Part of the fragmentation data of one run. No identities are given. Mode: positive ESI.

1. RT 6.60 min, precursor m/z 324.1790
**small (0-25%)** 46.0638, 149.0213, 282.0515, 101.0602, 279.1192, 220.1293, 204.1215, 148.0419, 147.0777, 130.0506, 78.9831
**large (25-100%)** 280.1520, 324.1797, 279.0895

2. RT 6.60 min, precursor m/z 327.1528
**small (0-25%)** 227.1037, 101.0573, 109.0399, 165.0694, 233.0375
**large (25-100%)** 209.0911, 98.9827, 327.1572

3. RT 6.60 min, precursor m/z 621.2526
**small (0-25%)** 364.1295, 406.1962, 586.2623, 98.9840, 537.2988
**large (25-100%)** 621.2596, 209.0853

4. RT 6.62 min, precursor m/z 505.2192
**small (0-25%)** 189.0817, 281.1052, 469.1828, 361.1956, 127.0950, 343.1697
**large (25-100%)** 505.2208, 385.1678, 197.0887, 169.0961

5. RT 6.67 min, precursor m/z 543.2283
**small (0-25%)** 356.8580, 301.1882, 422.1959, 525.2220, 511.1553, 387.1381, 355.0489, 525.0674, 301.1523, 361.0401, 317.1429, 473.1657, 258.1073
**large (25-100%)** 207.0972

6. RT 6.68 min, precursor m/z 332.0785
**small (0-25%)** 204.1140, 124.0866, 97.0756, 125.0697, 234.1214, 170.0916, 148.0393, 270.1406, 247.1312, 138.1001
**large (25-100%)** 288.1557, 168.1120, 109.0745, 252.1344

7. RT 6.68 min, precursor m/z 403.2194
**small (0-25%)** 307.1461, 319.1349, 213.0812, 385.1818, 129.0155, 365.1245, 85.0251, 331.1307, 283.1380
**large (25-100%)** 403.2204, 181.9927, 241.1311

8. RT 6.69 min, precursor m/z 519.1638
**small (0-25%)** 128.9532, 316.9131, 291.1848
**large (25-100%)** 519.1669, 271.0802

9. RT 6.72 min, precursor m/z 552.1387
**small (0-25%)** 221.0915, 271.0825, 471.1991, 243.0475, 432.0805, 534.1111, 470.0699
**large (25-100%)** 355.0771, 534.1364, 388.0706, 534.1536, 430.0241, 281.0518, 290.0910

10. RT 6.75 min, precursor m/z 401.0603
**small (0-25%)** 383.1235, 98.9860, 347.1129, 230.1406, 342.9197, 317.1248, 299.0973
**large (25-100%)** 155.0104, 248.1517, 221.0816, 220.0835, 263.0944, 234.9834, 203.0732

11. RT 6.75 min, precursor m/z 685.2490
**small (0-25%)** 356.0786, 341.0242, 221.0832, 342.0224, 355.0705, 281.0545, 222.0891, 505.1935, 295.1013, 401.9879, 207.0402, 490.0574
**large (25-100%)** 430.0963, 429.0967

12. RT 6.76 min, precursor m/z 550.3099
**small (0-25%)** 229.1160, 350.1703, 498.1924, 355.0681, 515.2441
**large (25-100%)** 550.3052, 516.2667, 369.1174, 295.1075

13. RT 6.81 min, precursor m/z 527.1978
**small (0-25%)** 363.2016
**large (25-100%)** 407.1531, 201.1715, 429.1734

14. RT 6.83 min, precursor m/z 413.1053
**small (0-25%)** 192.0642, 360.0531, 209.0893, 126.0547, 377.0935, 378.0648
**large (25-100%)** 130.0488, 208.0603, 273.1059, 256.0843, 225.0877, 147.0785, 238.0712, 84.0438

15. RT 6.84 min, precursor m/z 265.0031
**small (0-25%)** 196.9632, 237.9957, 145.0644, 166.9171, 251.9911, 164.9237
**large (25-100%)** 223.9766

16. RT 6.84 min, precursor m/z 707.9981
**small (0-25%)** 460.9879, 230.9954, 345.9922
**large (25-100%)** 363.0173, 248.0223

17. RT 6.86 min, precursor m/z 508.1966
**small (0-25%)** 258.1051
**large (25-100%)** 379.0721, 474.1112, 199.1069

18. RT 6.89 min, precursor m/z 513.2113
**small (0-25%)** 393.1694, 433.2184, 349.1832, 451.2187, 171.0637, 85.0295, 205.0578
**large (25-100%)** 264.1288, 469.2277

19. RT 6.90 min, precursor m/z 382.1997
**small (0-25%)** 154.0854, 159.0748, 164.9168, 237.0852, 176.1024, 220.0628
**large (25-100%)** 182.0792

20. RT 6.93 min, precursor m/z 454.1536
**large (25-100%)** 357.1340, 87.0417, 167.0363, 392.1521, 274.0889, 253.1302

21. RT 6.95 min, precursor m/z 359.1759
**small (0-25%)** 259.1358, 130.0925, 239.0920
**large (25-100%)** 341.1088

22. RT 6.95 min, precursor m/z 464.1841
**small (0-25%)** 341.0350, 149.0240, 85.1013, 326.1327, 464.1873, 185.0915, 46.0627, 73.0451
**large (25-100%)** 343.0162, 245.1143, 171.1345, 344.1412, 342.0216, 213.0856

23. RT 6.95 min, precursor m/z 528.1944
**small (0-25%)** 501.2022, 501.1884, 182.0753
**large (25-100%)** 528.1983

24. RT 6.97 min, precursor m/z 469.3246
**small (0-25%)** 394.1368, 70.0648
**large (25-100%)** 201.1701, 469.3211

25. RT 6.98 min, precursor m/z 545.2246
**small (0-25%)** 342.1519, 527.2107, 204.0822, 526.2064
**large (25-100%)** 545.2305

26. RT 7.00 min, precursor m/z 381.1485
**small (0-25%)** 180.1035, 219.1649, 90.0506, 181.0900, 156.0693, 128.1028
**large (25-100%)** 359.1222, 212.1299, 226.1102, 156.1360, 128.9495, 261.1765, 158.1234, 147.0223

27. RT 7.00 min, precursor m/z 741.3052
**small (0-25%)** 741.2320, 741.3752, 741.3518
**large (25-100%)** 741.3150

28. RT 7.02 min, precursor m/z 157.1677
**small (0-25%)** 110.0708, 58.0627, 82.0506, 70.0303, 98.0270, 83.0620, 56.0479, 93.0454
**large (25-100%)** 111.0749, 94.0460, 84.0631, 83.0550

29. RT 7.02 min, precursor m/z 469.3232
**small (0-25%)** 201.1684, 293.1710, 425.2128, 70.0635, 380.8544, 114.0893, 407.1807
**large (25-100%)** 469.3271

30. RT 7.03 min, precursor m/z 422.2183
**small (0-25%)** 276.1711, 378.1303, 86.0980, 84.0802, 149.0196, 46.0641
**large (25-100%)** 342.0939, 99.0765, 154.0963, 422.2190, 204.0811, 127.0951

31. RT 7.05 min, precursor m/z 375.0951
**small (0-25%)** 86.0578, 357.1341, 323.1168, 46.0689, 171.0733, 154.0739
**large (25-100%)** 189.0853, 375.0929, 112.0648, 208.0937, 237.0890, 128.9545, 225.0937, 144.9232

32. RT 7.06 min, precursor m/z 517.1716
**small (0-25%)** 168.9858, 68.9932, 149.0222
**large (25-100%)** 517.1642

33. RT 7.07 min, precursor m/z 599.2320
**large (25-100%)** 599.2349, 568.1832

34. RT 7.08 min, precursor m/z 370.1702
**small (0-25%)** 286.1408, 70.0651, 182.0828, 138.1033, 109.0751, 286.1493, 170.0924
**large (25-100%)** 189.0842, 288.1597, 168.1103

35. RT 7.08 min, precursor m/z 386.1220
**small (0-25%)** 248.1413, 46.0631
**large (25-100%)** 307.1227, 248.0870

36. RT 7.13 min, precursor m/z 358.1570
**small (0-25%)** 202.1031, 159.0238, 136.0710, 85.0263, 97.0315, 128.9525, 220.1038, 113.0218, 150.0512
**large (25-100%)** 341.0924, 165.0518, 238.1150, 182.0819

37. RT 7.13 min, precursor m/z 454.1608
**small (0-25%)** 230.1490, 358.9283, 426.2419, 186.1608, 367.1826, 254.1180, 157.1284, 128.1028, 186.1538, 374.1366, 426.2614, 374.1570
**large (25-100%)** 454.1639

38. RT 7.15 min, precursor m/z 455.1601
**small (0-25%)** 393.1566, 338.0769, 375.1497, 271.1646, 230.1475, 352.1253, 335.1513, 74.0688, 231.0397, 61.0698, 60.9524
**large (25-100%)** 455.1576, 187.1591, 380.0695

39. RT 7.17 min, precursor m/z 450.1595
**small (0-25%)** 210.9483, 295.1305, 266.0045, 326.0152, 278.1046, 253.1095, 127.0924, 283.2805, 57.0703
**large (25-100%)** 450.1565, 331.0996

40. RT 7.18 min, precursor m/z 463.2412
**small (0-25%)** 147.0661, 207.0290, 73.0457, 224.0628, 360.0148, 325.9882, 148.0680, 154.0927, 223.0626, 446.2060, 208.0313
**large (25-100%)** 342.0208, 341.0233, 430.0943

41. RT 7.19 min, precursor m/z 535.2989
**small (0-25%)** 535.2947, 415.0405, 415.2744, 499.2805, 112.0856
**large (25-100%)** 415.2562, 517.2955

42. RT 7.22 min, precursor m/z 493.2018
**small (0-25%)** 493.2008, 413.1939, 337.1370, 204.0814, 331.1417, 191.1138, 375.1488, 311.1696, 148.0762, 329.1712, 211.1085, 46.0650
**large (25-100%)** 373.1628, 253.1173

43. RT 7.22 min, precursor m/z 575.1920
**small (0-25%)** 575.1849, 494.1520, 413.1520, 231.1447
**large (25-100%)** 395.1282, 479.2066, 162.0102

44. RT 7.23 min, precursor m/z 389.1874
**small (0-25%)** 235.9965, 129.0535, 111.0420, 268.1226, 143.0250, 130.0543, 112.0506, 112.0428, 101.0554, 86.0574, 209.1006
**large (25-100%)** 389.1895, 269.1269, 299.1565

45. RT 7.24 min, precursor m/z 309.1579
**small (0-25%)** 84.0434, 273.1107, 225.1237, 225.0866, 212.1279, 238.0720, 81.0325, 85.0269
**large (25-100%)** 84.0799, 128.0686, 130.0853, 208.0590, 130.0484, 97.0269

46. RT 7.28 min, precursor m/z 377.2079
**small (0-25%)** 274.1445, 307.2258, 230.1352, 256.1352, 128.1076, 212.1252, 220.1175, 231.1678, 84.0792, 315.2086, 187.1849
**large (25-100%)** 248.1504

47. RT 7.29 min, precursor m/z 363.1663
**small (0-25%)** 230.1391, 307.2212, 212.1290, 114.1007, 220.1177, 363.1717, 114.0891, 173.1379, 84.0787, 98.0938, 70.0651, 345.1624
**large (25-100%)** 248.1501

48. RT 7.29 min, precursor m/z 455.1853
**small (0-25%)** 187.1781, 128.1068, 334.1131, 455.1879, 256.1350, 411.1964, 231.1710, 315.2107, 316.1027, 437.1917, 359.1984
**large (25-100%)** 352.1241

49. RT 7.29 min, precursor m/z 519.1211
**small (0-25%)** 114.0996, 439.1106, 70.0651, 501.2808, 423.1545, 355.0884, 334.1088
**large (25-100%)** 173.1394, 352.1275, 399.2489, 399.2697, 217.1331, 112.0852, 301.1656

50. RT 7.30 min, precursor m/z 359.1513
**small (0-25%)** 197.0962, 204.0760, 195.1196, 177.1102, 162.0618, 178.0555, 269.1166, 251.1035, 153.1014
**large (25-100%)** 221.0988, 179.0783, 239.1108, 136.0349, 315.1574

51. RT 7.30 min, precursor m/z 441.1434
**small (0-25%)** 217.1294, 112.0860, 361.1360, 301.1683, 302.0850, 345.1614, 441.1450, 261.0921, 283.1631, 235.1334, 156.1150
**large (25-100%)** 173.1387, 114.0953, 70.0641

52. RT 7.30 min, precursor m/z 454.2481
**small (0-25%)** 187.1774, 128.1049, 338.1154, 112.0872, 301.1483, 374.1548, 70.0614, 257.1617
**large (25-100%)** 337.1749, 351.1272, 217.1301, 173.1409, 410.2113, 118.0841

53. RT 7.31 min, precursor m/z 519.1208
**small (0-25%)** 501.2899, 345.1579, 70.0613, 355.0938, 234.1377, 399.2786, 114.0922, 301.1678, 295.1075
**large (25-100%)** 173.1402, 399.2590, 483.2842, 217.1308, 112.0868

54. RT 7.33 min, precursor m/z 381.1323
**small (0-25%)** 226.1086, 346.1313, 243.0894, 227.0898, 219.0830, 208.0901, 217.1072, 186.0600, 163.0741, 286.0740, 114.0990, 201.0624, 200.0742
**large (25-100%)** 261.0950

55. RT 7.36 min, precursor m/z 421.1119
**small (0-25%)** 301.0580, 339.1111, 127.0989, 274.1515, 219.0306
**large (25-100%)** 219.0694, 241.0559

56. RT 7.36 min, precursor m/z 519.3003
**small (0-25%)** 357.2510, 519.2996, 112.0842, 355.0844, 337.0652, 457.1205, 465.2758, 460.2407, 283.1581, 217.1187
**large (25-100%)** 399.2608, 483.2864, 173.1375, 501.2995

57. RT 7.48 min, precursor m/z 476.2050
**small (0-25%)** 459.2058, 225.0459, 147.0654, 123.0671, 295.1014, 288.0609, 281.0432
**large (25-100%)** 281.0548, 207.0342, 221.0806, 140.0951, 414.1797, 133.0887, 290.1391

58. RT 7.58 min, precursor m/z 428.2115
**small (0-25%)** 393.1038, 369.0813, 347.1015, 171.1530, 302.1583, 290.1547, 267.9159, 392.1893, 347.1302
**large (25-100%)** 369.1315, 327.0807, 294.1024, 411.1716, 276.0890

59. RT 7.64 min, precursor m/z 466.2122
**small (0-25%)** 124.9941, 163.0952, 261.0912
**large (25-100%)** 346.1575, 241.1297, 433.0784, 197.1367, 343.0183, 130.1014, 86.0958, 448.1941, 302.1684, 302.1952, 98.9823

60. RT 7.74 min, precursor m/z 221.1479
**small (0-25%)** 73.0458, 204.1121, 206.1514, 145.0840, 148.0494, 147.0545, 134.0952, 78.9867, 189.0810, 108.0845, 175.0913, 85.0251
**large (25-100%)** 84.0801, 189.0912

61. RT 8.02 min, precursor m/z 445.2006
**small (0-25%)** 73.0438, 252.0889, 147.0574, 46.0649
**large (25-100%)** 445.2040, 341.0159, 427.1516, 84.0789

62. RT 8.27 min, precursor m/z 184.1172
**small (0-25%)** 124.9976, 111.0589, 86.0946, 110.0715, 98.9827, 96.0791, 70.0647, 71.0721
**large (25-100%)** 82.9963, 111.0023, 101.0077

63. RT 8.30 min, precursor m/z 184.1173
**small (0-25%)** 124.9985, 86.0954, 126.0916, 70.0638, 110.0766, 98.9832, 125.1067, 94.0399, 125.0681
**large (25-100%)** 82.9963, 111.0022, 101.0076

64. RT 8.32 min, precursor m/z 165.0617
**small (0-25%)** 101.0065, 106.0610, 165.0657, 124.0221, 73.0485
**large (25-100%)** 82.9971, 111.0028

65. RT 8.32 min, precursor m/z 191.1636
**small (0-25%)** 85.0843, 148.1122, 86.0856, 67.0527, 130.0832, 108.9031, 78.9818, 128.1063, 70.0618, 119.0870
**large (25-100%)** 84.0799

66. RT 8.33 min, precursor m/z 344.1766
**small (0-25%)** 174.9903, 327.0824, 280.1251, 136.0735, 326.0894, 165.0542, 262.1043, 327.0696, 308.1223
**large (25-100%)** 98.9830

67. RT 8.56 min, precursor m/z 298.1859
**small (0-25%)** 193.1050, 249.9874, 239.1136, 253.1989, 178.0958, 208.0335, 73.0452, 166.0960, 265.0241, 284.0283, 281.0464, 248.9826
**large (25-100%)** 282.0518, 266.0209

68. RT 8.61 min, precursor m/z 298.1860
**small (0-25%)** 249.9873, 178.0973, 166.0969, 208.0319, 73.0465, 253.1988, 165.0902, 194.0927, 248.9881, 281.0500
**large (25-100%)** 282.0533, 266.0200, 193.1085, 239.1118

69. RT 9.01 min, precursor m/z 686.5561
**small (0-25%)** 430.0970, 356.0710, 468.2591, 431.1087, 221.0843, 147.0629, 223.0936, 429.1132, 357.0743
**large (25-100%)** 431.0851, 355.0735, 429.0932, 343.0247, 342.0277

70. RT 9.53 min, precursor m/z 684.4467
**small (0-25%)** 341.0187, 272.2026, 221.0836, 281.0539, 430.0894, 621.3694, 621.3877, 371.1052, 295.1097, 489.0654, 667.4923, 406.2023
**large (25-100%)** 429.0895, 355.0739

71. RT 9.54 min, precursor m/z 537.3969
**small (0-25%)** 416.0376, 504.1189, 281.0508, 415.0408, 341.0166, 327.9597, 342.0197, 300.0643, 147.0684, 300.0846, 299.0584, 221.0884
**large (25-100%)** 537.3970, 282.0521

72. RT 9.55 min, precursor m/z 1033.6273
**small (0-25%)** 755.3859, 952.5439, 272.2042, 797.4482, 341.0215
**large (25-100%)** 970.5538, 970.5884, 970.6110, 537.3958

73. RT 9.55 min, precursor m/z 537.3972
**small (0-25%)** 416.0453, 342.0262, 281.0550, 504.1020, 221.0860, 355.0681, 504.1272, 281.0658, 147.0640, 416.0673, 256.3026, 282.2837
**large (25-100%)** 537.3979, 282.0547

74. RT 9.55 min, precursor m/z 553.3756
**small (0-25%)** 223.0648, 416.0529, 281.0588
**large (25-100%)** 537.3931, 313.1879, 537.4187, 356.0681

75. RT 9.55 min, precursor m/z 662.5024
**small (0-25%)** 136.0630, 584.7704
**large (25-100%)** 662.5070

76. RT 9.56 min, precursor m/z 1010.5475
**small (0-25%)** 974.6874
**large (25-100%)** 1010.5462

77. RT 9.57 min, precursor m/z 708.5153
**small (0-25%)** 708.5175, 551.3391
**large (25-100%)** 663.4611, 607.3983

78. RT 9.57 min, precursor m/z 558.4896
**small (0-25%)** 44.0489
**large (25-100%)** 541.4217, 364.8907

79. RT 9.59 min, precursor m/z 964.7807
**small (0-25%)** 928.6824, 558.5113, 946.7361
**large (25-100%)** 964.7742

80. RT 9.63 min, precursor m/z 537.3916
**small (0-25%)** 341.0200, 415.0387, 342.0130, 282.2792, 148.0662, 147.0631, 299.3138, 300.0706, 342.0313
**large (25-100%)** 282.0527, 537.3959, 281.0502, 416.0379, 504.1127

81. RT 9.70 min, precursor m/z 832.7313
**small (0-25%)** 813.6824, 796.7857, 356.0640, 429.0927, 281.0515, 813.6495, 356.0871, 561.4850, 561.5118, 296.1081, 504.1042
**large (25-100%)** 355.0721, 503.1194, 813.7139

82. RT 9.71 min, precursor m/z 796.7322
**small (0-25%)** 792.7069, 565.5273, 509.4517, 46.0651, 509.4651, 495.4226
**large (25-100%)** 796.7230, 523.4749, 551.5146, 521.4591, 537.4894, 716.7253

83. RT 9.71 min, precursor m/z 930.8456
**small (0-25%)** 46.0647
**large (25-100%)** 904.7520

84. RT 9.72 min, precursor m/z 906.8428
**small (0-25%)** 430.0847, 282.0532, 46.0637
**large (25-100%)** 902.7792, 906.8383, 355.0725, 356.0731

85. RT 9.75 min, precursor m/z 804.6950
**small (0-25%)** 708.8051, 804.6960, 708.8705, 526.9012
**large (25-100%)** 708.8476, 533.4523, 630.8918, 561.5070, 533.4773, 547.4713, 786.8157, 768.8175, 750.7985, 507.4509

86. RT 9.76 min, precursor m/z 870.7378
**small (0-25%)** 551.5042, 551.5421
**large (25-100%)** 853.7089, 853.7422, 853.6899

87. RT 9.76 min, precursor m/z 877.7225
**small (0-25%)** 46.0639, 870.7057, 580.5565, 578.5323, 870.7581, 734.7382, 606.5893, 604.5221
**large (25-100%)** 877.7208, 604.5433, 578.4968, 577.5358, 870.7397, 603.5395

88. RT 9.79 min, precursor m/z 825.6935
**small (0-25%)** 551.5033, 566.5176, 552.5155, 551.5346
**large (25-100%)** 825.7022

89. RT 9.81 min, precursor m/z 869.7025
**small (0-25%)** 749.8198, 841.7260, 841.7639, 771.7504, 815.8635, 841.7017
**large (25-100%)** 869.7039

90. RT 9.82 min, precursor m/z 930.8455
**small (0-25%)** 876.6996, 928.8124, 659.6122, 46.0642, 928.8404
**large (25-100%)** 930.8494

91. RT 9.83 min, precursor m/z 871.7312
**small (0-25%)** 551.5120, 523.4803, 523.4623, 579.5477, 537.4795
**large (25-100%)** 871.7346

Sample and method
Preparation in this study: UPLC-QTOF-MS of vinegar, positive mode.
Study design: Metabolites in vinegar were profiled by UPLC-QTOF-MS.
Method: positive mode UPLC-QTOF
Run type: pooled QC
Project: Analysis of metabolites in vinegar using UPLC-Qtof-MS
Keywords: vinegar
